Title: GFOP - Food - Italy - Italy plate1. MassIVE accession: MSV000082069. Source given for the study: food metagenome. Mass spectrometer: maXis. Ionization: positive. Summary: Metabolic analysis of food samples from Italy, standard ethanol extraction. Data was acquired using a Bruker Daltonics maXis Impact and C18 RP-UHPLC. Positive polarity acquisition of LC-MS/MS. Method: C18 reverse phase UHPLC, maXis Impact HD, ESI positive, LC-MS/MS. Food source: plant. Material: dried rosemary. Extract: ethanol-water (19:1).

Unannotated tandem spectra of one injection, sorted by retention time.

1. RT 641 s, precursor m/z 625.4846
[477.991(5); 540.007(12); 558.016(4); 622.029(100); 623.032(25)]

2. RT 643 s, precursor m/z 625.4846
[477.989(5); 540.006(13); 558.017(5); 622.029(100); 623.033(25)]

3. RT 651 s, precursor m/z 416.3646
[109.100(4); 122.075(5); 123.076(5); 150.067(35); 151.074(100); 152.079(17); 177.090(10); 191.107(24); 205.123(5); 416.364(25)]

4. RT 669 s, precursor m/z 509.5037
[226.215(11); 253.264(13); 254.248(100); 255.250(19); 271.273(19); 281.296(10); 282.280(99); 283.282(20); 299.306(17); 300.307(5); 310.315(9)]

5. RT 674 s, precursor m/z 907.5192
[541.213(9); 569.205(59); 570.205(32); 571.207(10); 572.206(6); 573.491(6); 577.516(5); 597.199(12); 598.198(8); 599.209(5); 601.227(11); 602.232(8); 626.263(4); 628.218(55); 629.223(100); 630.226(51); 631.226(16); 632.231(5); 907.522(6)]

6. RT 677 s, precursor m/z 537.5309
[95.089(4); 119.086(7); 121.105(4); 133.103(6); 147.115(5); 149.134(5); 161.129(5); 281.291(10); 282.280(100); 283.283(20); 284.284(4); 299.305(11); 300.307(5); 537.531(4)]

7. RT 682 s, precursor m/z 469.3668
[203.069(23); 204.075(8); 205.083(7); 466.533(4); 469.369(100)]

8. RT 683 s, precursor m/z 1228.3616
[265.255(3); 307.260(2); 309.278(39); 310.281(13); 1225.384(3); 1225.884(3); 1226.399(4); 1228.371(100)]

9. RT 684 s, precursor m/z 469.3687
[203.069(14); 204.075(9); 469.367(100)]

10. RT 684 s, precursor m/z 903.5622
[503.242(7); 521.255(6); 537.257(7); 538.258(23); 539.260(5); 565.246(32); 566.248(13); 581.270(8); 599.503(6); 607.255(14); 608.261(7); 624.258(7); 625.266(100); 626.270(36); 885.553(21); 886.558(12); 901.579(5); 903.566(98)]

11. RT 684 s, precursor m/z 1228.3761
[135.117(4); 265.255(5); 309.278(49); 310.283(12); 1225.384(3); 1225.891(4); 1226.364(6); 1228.374(100)]

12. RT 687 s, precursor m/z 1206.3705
[265.257(4); 283.261(5); 309.279(55); 310.283(12); 1202.351(3); 1202.851(5); 1203.359(4); 1203.870(4); 1204.377(3); 1204.861(3); 1206.357(100)]

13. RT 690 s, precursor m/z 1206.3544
[283.263(4); 309.279(56); 310.285(16); 1202.335(3); 1203.365(5); 1203.891(9); 1204.368(4); 1206.356(100)]

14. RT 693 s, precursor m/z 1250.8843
[309.278(80); 310.286(14); 311.286(6); 353.301(5); 569.395(4); 1247.399(3); 1247.908(7); 1248.412(5); 1248.922(4); 1250.884(100)]

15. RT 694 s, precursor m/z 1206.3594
[265.253(3); 283.261(3); 309.278(51); 310.285(14); 353.308(3); 1202.342(5); 1203.363(5); 1203.888(5); 1204.369(4); 1206.361(100)]

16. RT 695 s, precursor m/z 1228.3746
[265.255(4); 309.279(42); 310.284(9); 311.289(2); 745.505(3); 789.532(2); 1225.403(4); 1225.881(3); 1226.395(4); 1228.371(100)]

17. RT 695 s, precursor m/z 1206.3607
[265.252(5); 283.257(3); 309.280(43); 310.283(6); 1202.358(2); 1202.858(5); 1203.379(5); 1203.877(5); 1204.384(4); 1206.359(100)]

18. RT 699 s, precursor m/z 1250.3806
[265.254(3); 309.279(57); 310.284(9); 1247.397(5); 1248.406(3); 1250.385(100)]

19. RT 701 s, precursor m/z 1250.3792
[265.257(3); 309.279(55); 310.282(12); 353.311(2); 701.481(3); 1247.398(2); 1247.905(4); 1248.422(3); 1250.383(100)]

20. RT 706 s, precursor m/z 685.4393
[685.335(2); 685.436(100)]

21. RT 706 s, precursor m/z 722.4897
[439.201(13); 495.268(64); 496.270(29); 551.328(97); 552.332(35); 553.334(7); 607.392(100); 608.395(37); 609.396(7); 663.454(73); 664.456(33); 665.463(8); 685.435(39); 686.439(8)]

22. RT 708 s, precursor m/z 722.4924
[439.203(14); 495.267(78); 496.270(29); 497.271(6); 551.328(100); 552.333(38); 553.337(8); 607.391(100); 608.395(40); 609.398(6); 663.453(71); 664.457(34); 665.459(9); 685.436(43); 686.438(11)]

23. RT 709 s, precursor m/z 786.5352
[123.093(10); 124.086(100); 125.080(33); 495.266(20); 551.328(24); 552.332(5); 607.393(25); 608.393(13); 663.457(17); 664.457(10)]

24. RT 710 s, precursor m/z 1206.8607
[265.256(3); 309.279(45); 310.283(12); 569.403(4); 1203.377(6); 1203.881(4); 1204.849(4); 1206.861(100)]

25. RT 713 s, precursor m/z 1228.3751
[265.254(2); 309.278(36); 310.281(7); 613.426(3); 1225.889(3); 1226.386(3); 1228.372(100)]

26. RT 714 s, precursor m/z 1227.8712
[265.252(6); 309.277(46); 310.282(17); 311.286(3); 1225.404(3); 1225.873(6); 1227.872(100)]

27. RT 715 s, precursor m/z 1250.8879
[265.250(4); 309.279(50); 310.283(13); 311.285(3); 1247.425(4); 1247.902(4); 1250.887(100)]

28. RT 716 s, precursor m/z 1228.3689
[309.279(34); 310.282(9); 1225.902(3); 1226.373(2); 1228.369(100)]

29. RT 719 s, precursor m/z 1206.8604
[309.280(57); 310.280(8); 1203.376(4); 1203.889(8); 1204.380(5); 1204.891(4); 1206.862(100)]

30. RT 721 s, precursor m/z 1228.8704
[265.252(3); 309.279(37); 310.282(7); 311.287(4); 1225.888(4); 1226.404(5); 1226.891(3); 1228.872(100)]

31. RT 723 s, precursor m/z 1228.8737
[265.253(2); 309.279(33); 310.282(9); 311.287(3); 1225.372(3); 1225.885(6); 1226.901(3); 1228.872(100)]

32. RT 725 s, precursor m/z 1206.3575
[265.250(3); 309.280(28); 310.280(7); 1202.848(4); 1203.380(4); 1204.395(4); 1206.354(100)]

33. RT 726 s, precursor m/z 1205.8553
[265.258(6); 309.279(39); 310.284(8); 1201.847(3); 1202.348(7); 1202.851(6); 1203.356(3); 1203.859(3); 1204.354(5); 1205.854(100)]

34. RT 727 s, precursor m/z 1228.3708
[309.277(30); 310.282(8); 1225.385(4); 1225.910(2); 1226.379(3); 1228.369(100)]

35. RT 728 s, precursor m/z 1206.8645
[247.240(3); 265.259(3); 309.279(52); 310.283(12); 1203.362(3); 1203.835(3); 1204.362(3); 1204.583(3); 1206.859(100)]

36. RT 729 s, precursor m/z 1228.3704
[309.279(29); 310.283(5); 1225.397(2); 1225.895(4); 1226.417(2); 1228.371(100)]

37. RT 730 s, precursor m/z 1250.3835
[309.278(37); 310.279(5); 613.437(2); 1248.415(2); 1250.385(100)]

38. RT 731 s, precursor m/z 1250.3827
[265.251(3); 309.278(34); 310.284(5); 1247.905(4); 1248.403(4); 1250.382(100)]

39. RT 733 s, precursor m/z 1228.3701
[265.251(2); 309.277(28); 310.282(5); 311.296(2); 1225.914(3); 1226.361(3); 1228.371(100)]

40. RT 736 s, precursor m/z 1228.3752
[265.253(2); 309.279(23); 310.280(6); 1225.396(2); 1225.896(3); 1226.398(3); 1228.373(100)]

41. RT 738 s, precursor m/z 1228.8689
[309.278(26); 310.283(8); 1225.387(2); 1225.883(4); 1226.407(5); 1226.886(2); 1228.870(100)]

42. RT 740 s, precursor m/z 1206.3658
[309.279(29); 310.287(8); 1202.865(3); 1203.365(4); 1203.866(4); 1204.362(2); 1206.358(100)]

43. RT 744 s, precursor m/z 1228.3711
[247.242(2); 265.248(2); 309.278(26); 310.283(5); 1228.370(100)]

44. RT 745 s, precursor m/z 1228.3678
[265.246(2); 309.280(27); 310.282(10); 613.430(2); 1225.383(3); 1225.902(2); 1228.371(100)]

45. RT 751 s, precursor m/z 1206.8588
[265.249(2); 309.279(21); 310.277(11); 1202.849(3); 1203.376(3); 1203.848(3); 1204.898(3); 1205.338(3); 1206.859(100)]

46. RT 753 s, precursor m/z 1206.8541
[265.253(3); 309.277(26); 310.284(5); 1203.351(4); 1203.879(5); 1204.374(6); 1206.857(100)]

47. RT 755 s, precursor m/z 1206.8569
[283.264(3); 309.278(26); 310.280(5); 1202.856(2); 1204.387(3); 1204.877(3); 1206.858(100)]

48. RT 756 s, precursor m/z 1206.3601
[265.247(3); 309.279(21); 310.284(8); 1202.877(2); 1203.370(4); 1203.846(2); 1206.357(100)]

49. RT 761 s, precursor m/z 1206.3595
[265.250(3); 309.277(23); 310.282(5); 1202.382(2); 1202.850(2); 1203.369(3); 1206.357(100)]

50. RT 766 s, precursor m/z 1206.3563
[309.279(22); 310.279(4); 1027.437(2); 1202.853(2); 1203.365(3); 1203.870(3); 1204.362(3); 1206.356(100)]

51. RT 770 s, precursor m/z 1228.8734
[265.252(3); 309.278(28); 310.281(10); 1225.396(2); 1225.885(3); 1226.398(3); 1228.872(100)]

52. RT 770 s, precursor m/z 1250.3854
[265.252(4); 309.277(25); 310.280(6); 1248.416(3); 1250.381(100)]

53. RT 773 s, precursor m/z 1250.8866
[309.278(38); 310.285(5); 1247.902(5); 1248.432(5); 1250.888(100)]

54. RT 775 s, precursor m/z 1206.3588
[265.256(2); 309.279(21); 310.281(5); 311.288(1); 353.304(2); 1202.357(2); 1202.865(1); 1203.875(4); 1204.339(2); 1204.394(2); 1206.359(100)]

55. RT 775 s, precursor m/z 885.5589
[547.235(61); 548.236(24); 549.238(6); 579.260(6); 580.267(5); 606.247(21); 607.258(100); 608.259(40); 609.268(9); 885.551(56)]

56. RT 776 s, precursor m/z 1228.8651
[309.280(27); 310.275(4); 701.486(3); 1225.397(2); 1226.375(3); 1228.873(100)]

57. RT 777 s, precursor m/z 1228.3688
[309.280(24); 310.282(2); 311.290(3); 1225.886(3); 1226.394(4); 1228.371(100)]

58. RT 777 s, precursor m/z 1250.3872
[265.249(2); 309.279(21); 310.280(7); 1247.911(3); 1250.385(100)]

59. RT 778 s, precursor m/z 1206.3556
[265.253(3); 309.280(25); 310.280(5); 311.289(1); 1202.858(2); 1203.358(1); 1203.886(4); 1204.380(2); 1206.356(100)]

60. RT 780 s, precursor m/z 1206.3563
[265.250(1); 283.262(1); 309.278(20); 310.282(6); 1202.341(2); 1202.863(2); 1203.356(2); 1203.872(3); 1204.376(3); 1206.358(100)]
